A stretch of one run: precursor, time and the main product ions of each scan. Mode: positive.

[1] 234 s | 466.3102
- over 25%: 319.227 337.239 412.276 413.279
- 5 to 25%: 133.064 145.065 147.081 157.068 158.048 159.083 161.099 171.085 183.088 185.101 187.117 199.121 209.106 211.121 213.137 225.140 227.118 227.155 229.133 237.141 241.170 255.154 293.210 295.222 320.229 338.243 430.288
- up to 5%: 75.990 210.111 214.141 228.120 304.173

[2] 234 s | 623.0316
- over 25%: 477.981 540.003 558.015 623.032
- 5 to 25%: 289.924 331.941 351.946 393.958 413.968 415.964 455.981 457.973 475.989 541.007

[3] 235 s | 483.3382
- over 25%: 337.239 412.276 413.279
- 5 to 25%: 158.048 199.121 209.105 213.137 227.118 227.155 229.131 241.173 319.226 338.241 414.282 430.286 431.289
- up to 5%: 133.065 147.081 157.067 159.084 161.099 183.087 185.102 187.119 201.136 211.121 237.146 241.137 243.150 318.194 320.229 466.310

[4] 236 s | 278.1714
- over 25%: 91.008 105.026 117.029 155.051 178.047 179.055 191.057 192.062 203.058 204.066 205.074 218.083 233.109 278.171
- 5 to 25%: 84.033 106.029 115.013 118.032 129.031 141.034 153.036 156.055 180.059 193.073 206.078 217.075 219.087 234.113
- up to 5%: 92.011 103.010 128.024 190.048 207.090 231.093

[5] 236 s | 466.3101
- over 25%: 227.118 319.227 337.239 412.276
- 5 to 25%: 75.988 131.048 133.062 145.065 147.082 157.067 158.047 159.085 175.117 185.103 197.106 199.120 201.138 209.107 210.113 211.121 213.137 223.123 225.137 226.145 227.154 228.125 229.134 264.137 295.225 309.240 320.231 338.242 413.279 430.285
- up to 5%: 135.078 429.255

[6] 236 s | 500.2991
- over 25%: 125.983 339.254 464.277 465.279
- 5 to 25%: 107.042 133.064 135.079 147.081 149.098 159.083 161.101 163.114 173.102 175.119 187.118 189.136 201.136 208.038 211.122 215.154 229.135 243.152 297.240 302.127 314.123 321.242 322.244 340.258 354.162 382.195 466.281
- up to 5%: 203.116 231.150 234.057 300.111 328.142

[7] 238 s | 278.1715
- over 25%: 91.008 105.026 117.029 155.051 179.055 191.057 204.066 205.074 218.084 233.109 278.172
- 5 to 25%: 84.033 98.930 115.012 129.031 141.034 156.055 178.047 180.057 192.063 193.071 203.059 206.076 217.074 219.088 234.114
- up to 5%: 92.012 103.010 116.944 118.032 128.022 130.034 190.050 194.971 231.094

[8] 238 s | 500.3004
- over 25%: 125.983 464.277
- 5 to 25%: 107.042 109.059 121.061 133.065 135.080 147.082 150.100 163.115 175.118 177.096 187.127 201.137 203.111 208.038 209.098 211.120 215.155 229.140 240.133 243.187 278.171 285.239 302.128 321.244 322.247 328.146 337.235 339.254 340.255 355.180 426.299 427.294 465.279 466.276

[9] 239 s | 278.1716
- over 25%: 91.007 105.026 117.028 129.031 155.051 178.047 179.055 191.057 192.062 203.057 204.066 205.074 218.084 233.109 278.171
- 5 to 25%: 84.033 92.010 98.931 103.010 115.014 116.945 141.034 190.047 193.071 206.076 207.090 217.074 219.087 231.094 234.116
- up to 5%: 106.032 118.034 152.972 153.036 176.957 232.096

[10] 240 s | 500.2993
- over 25%: 125.983 339.251 464.276
- 5 to 25%: 107.041 109.059 121.060 133.063 149.064 149.097 161.099 163.115 175.007 177.099 199.120 201.139 203.117 203.152 208.040 211.122 215.154 227.157 229.135 229.173 230.146 244.155 248.073 302.126 321.241 322.249 340.255 342.155 354.164 370.188 382.193 427.307 465.280

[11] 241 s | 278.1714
- over 25%: 91.008 105.026 117.029 129.031 155.051 179.054 191.056 192.063 203.058 204.066 205.074 218.084 233.109 278.171
- 5 to 25%: 84.031 98.930 103.011 106.030 115.013 116.945 118.033 134.959 141.034 156.054 178.047 180.059 190.049 193.070 206.080 216.066 217.073 219.088 231.092 234.113
- up to 5%: 128.026 165.036

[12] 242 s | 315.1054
- over 25%: 104.990 149.025
- 5 to 25%: 98.934 150.027 214.007
- up to 5%: 129.062 143.065 176.958 194.978 196.981 215.957 292.969

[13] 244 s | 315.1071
- over 25%: 104.990 149.024
- 5 to 25%: 98.930 109.060 134.959 150.027 212.989 214.004 274.970
- up to 5%: 110.028 116.944 123.042 131.047 137.063 142.094 194.980

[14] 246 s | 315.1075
- over 25%: 104.990 149.025
- 5 to 25%: 98.931 150.029 174.999 176.957 269.089
- up to 5%: 80.991 208.936 212.985 275.032

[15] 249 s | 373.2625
- over 25%: 355.250 356.254
- 5 to 25%: 105.026 107.042 109.059 119.045 131.047 133.063 145.065 147.081 157.067 159.083 161.100 171.086 173.100 185.103 199.121 211.122 213.138 227.155 239.157 245.131 247.146 254.182 255.187 273.165 337.239
- up to 5%: 95.040 121.060 135.078 143.049 187.119 209.107 227.120 241.172 259.148

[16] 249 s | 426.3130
- over 25%: 355.250 356.253
- 5 to 25%: 213.137 245.131 337.238 373.262
- up to 5%: 119.045 147.082 159.084 199.120 227.119 227.155 247.146 319.225

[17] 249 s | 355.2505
- over 25%: 107.042 119.045 145.065 147.081 159.084 199.120 213.138 355.251
- 5 to 25%: 91.008 93.023 95.040 101.014 105.026 109.058 131.047 133.064 135.079 143.049 157.068 161.099 169.069 173.100 183.087 185.103 187.120 211.121 225.139 227.153 239.155 241.173 245.129 247.149 254.183 259.149 261.164 353.144

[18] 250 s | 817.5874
- over 25%: 355.250 356.254 373.263
- 5 to 25%: 374.266
- up to 5%: 337.240

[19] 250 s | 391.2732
- over 25%: 213.138 355.251
- 5 to 25%: 93.024 95.039 105.023 107.042 109.059 119.045 121.061 129.067 131.049 133.065 135.078 145.066 147.080 148.987 149.096 159.082 161.100 173.099 176.123 183.086 187.118 191.076 193.092 199.120 207.110 214.141 227.118 227.154 245.129 247.152 261.167 273.167 309.244 356.257

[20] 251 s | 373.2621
- over 25%: 213.137 254.181 355.250
- 5 to 25%: 95.040 105.026 107.042 119.045 121.060 131.048 133.064 145.065 147.082 157.068 159.083 171.084 173.102 185.103 187.120 199.120 214.145 227.119 227.157 239.156 245.131 247.148 255.187 273.164 337.241 356.252
- up to 5%: 143.051 183.088 209.108 215.156 261.166 287.184 357.257

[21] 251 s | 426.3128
- over 25%: 355.250 356.255
- 5 to 25%: 147.082 159.084 213.138 245.132 373.263
- up to 5%: 145.065 161.099 227.156 247.149 254.180 259.147 337.239 357.253

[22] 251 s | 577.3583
- over 25%: 120.041 234.126 262.124
- 5 to 25%: 86.048 121.044 132.063 157.097 185.098 203.109 235.129 263.126 264.131 316.207 337.085 375.216 376.218 494.279
- up to 5%: 216.113 347.135 431.265 453.256

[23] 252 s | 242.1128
- over 25%: 98.930 116.944 134.958
- 5 to 25%: 81.021 106.021 139.964 152.972 156.994 157.978 158.964 159.084 162.999 175.994 176.975 194.989 200.991 224.102
- up to 5%: 123.041 182.976 197.938 214.997 233.108

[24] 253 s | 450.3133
- over 25%: 201.137 215.155 321.241 339.255 414.291
- 5 to 25%: 95.041 107.043 133.062 135.080 145.067 147.082 149.098 158.048 161.098 163.078 163.115 175.078 175.118 177.093 185.107 187.118 189.099 191.115 202.141 203.119 203.152 213.139 227.157 229.136 252.136 255.185 264.140 322.249 340.260 415.296 416.298

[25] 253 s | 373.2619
- over 25%: 355.251
- 5 to 25%: 105.027 119.044 135.079 143.048 145.065 147.082 159.083 161.096 171.085 185.103 199.118 201.135 209.110 211.122 213.139 227.119 227.156 239.158 245.131 254.181 255.186 273.164 301.203 356.252 357.252
- up to 5%: 101.014 109.059 131.049 149.023 149.097 157.069 160.084 200.123 247.149 313.196

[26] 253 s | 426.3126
- over 25%: 355.250 356.256
- 5 to 25%: 213.137 245.131 337.240 373.260
- up to 5%: 199.120 209.108 261.165 357.258

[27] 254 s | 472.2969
- over 25%: 470.282 472.298
- 5 to 25%: 97.019 145.069 149.098 251.023 253.174 355.255 356.254 373.267 395.251 413.153 431.271 432.284 437.235 454.282

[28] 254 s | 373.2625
- over 25%: 213.137 239.156 355.250 356.254
- 5 to 25%: 93.023 95.039 105.024 107.042 109.059 119.046 121.061 123.039 131.049 133.061 145.065 146.069 147.080 157.069 159.083 161.099 171.085 173.101 183.087 185.102 199.121 221.128 227.117 227.157 228.157 245.131 247.146 254.180 255.189 261.162 273.166 287.182

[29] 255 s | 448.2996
- over 25%: 321.242 339.255 414.292
- 5 to 25%: 107.042 109.057 119.045 121.061 133.063 135.079 145.065 147.081 149.098 158.047 159.084 161.099 173.100 175.117 177.097 189.134 199.121 201.136 203.115 211.122 213.137 215.154 225.138 227.154 229.135 229.171 239.157 243.153 243.187 252.137 318.190 340.258 415.295

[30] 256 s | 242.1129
- over 25%: 98.930 116.944 134.959 152.973
- 5 to 25%: 157.980 175.992 194.990 198.957
- up to 5%: 118.943 158.965 176.970 200.996

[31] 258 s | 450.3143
- over 25%: 149.098 161.100 215.152 321.242 339.257 340.258 414.291 415.292
- 5 to 25%: 95.040 119.044 121.060 135.079 147.081 158.047 159.083 171.082 175.119 177.099 187.116 189.099 189.134 199.120 201.137 202.137 203.116 211.121 213.139 229.137 229.173 231.149 239.154 241.173 243.188 297.243 322.244 337.240

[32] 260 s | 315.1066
- over 25%: 104.990 149.025
- 5 to 25%: 81.018 98.932 116.945 134.958 150.027 194.968 211.094 292.966
- up to 5%: 97.018 147.084 149.058 156.989 209.087 210.098 239.100 253.111

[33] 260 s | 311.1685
- over 25%: 209.091
- 5 to 25%: 111.001 125.021 149.025 153.020 163.008 181.020 181.089 191.078 210.094 237.089 238.095
- up to 5%: 104.996 137.023 154.025 177.059 192.080 247.046 275.176

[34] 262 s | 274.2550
- over 25%: 274.256
- 5 to 25%: 88.029 98.930 106.043 256.242
- up to 5%: 70.015 190.931 197.098 257.247

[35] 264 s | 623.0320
- over 25%: 477.984 540.003 558.014 623.032
- 5 to 25%: 289.924 331.939 351.948 393.959 413.967 415.962 455.980 457.976 475.988 541.002
- up to 5%: 290.910

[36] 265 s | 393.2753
- over 25%: 376.249
- 5 to 25%: 292.184 293.169 302.170 377.252
- up to 5%: 209.103

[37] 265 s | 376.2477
- over 25%: 292.185 302.170 376.249
- 5 to 25%: 208.118 209.102 218.104 275.157 293.169 303.174
- up to 5%: 125.032 126.016 191.088 210.109 219.089 274.173 276.160 294.174 343.215 358.235

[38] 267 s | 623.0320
- over 25%: 477.983 540.002 558.015 623.032
- 5 to 25%: 331.938 351.946 393.960 413.969 415.963 455.980 457.975 475.988 541.008
- up to 5%: 289.926 395.956 478.977 559.018

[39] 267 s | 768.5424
- over 25%: 376.249 398.231
- 5 to 25%: 377.251 394.262 399.233
- up to 5%: 378.259

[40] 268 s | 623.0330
- over 25%: 477.984 540.002 558.013 623.031
- 5 to 25%: 289.925 331.938 351.946 393.960 413.967 415.962 455.979 457.978 475.987 541.007
- up to 5%: 395.955

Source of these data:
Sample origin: Photobacterium galatheae
MS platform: impact HD
Study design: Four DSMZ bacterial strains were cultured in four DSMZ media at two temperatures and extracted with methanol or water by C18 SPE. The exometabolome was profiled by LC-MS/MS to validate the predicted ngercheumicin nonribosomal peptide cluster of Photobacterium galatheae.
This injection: strain: DSM 100496; medium: DSMZ medium 830; extract: methanol; setting: growth temperature 28 C
Study: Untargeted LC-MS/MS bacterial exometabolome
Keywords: Natural products
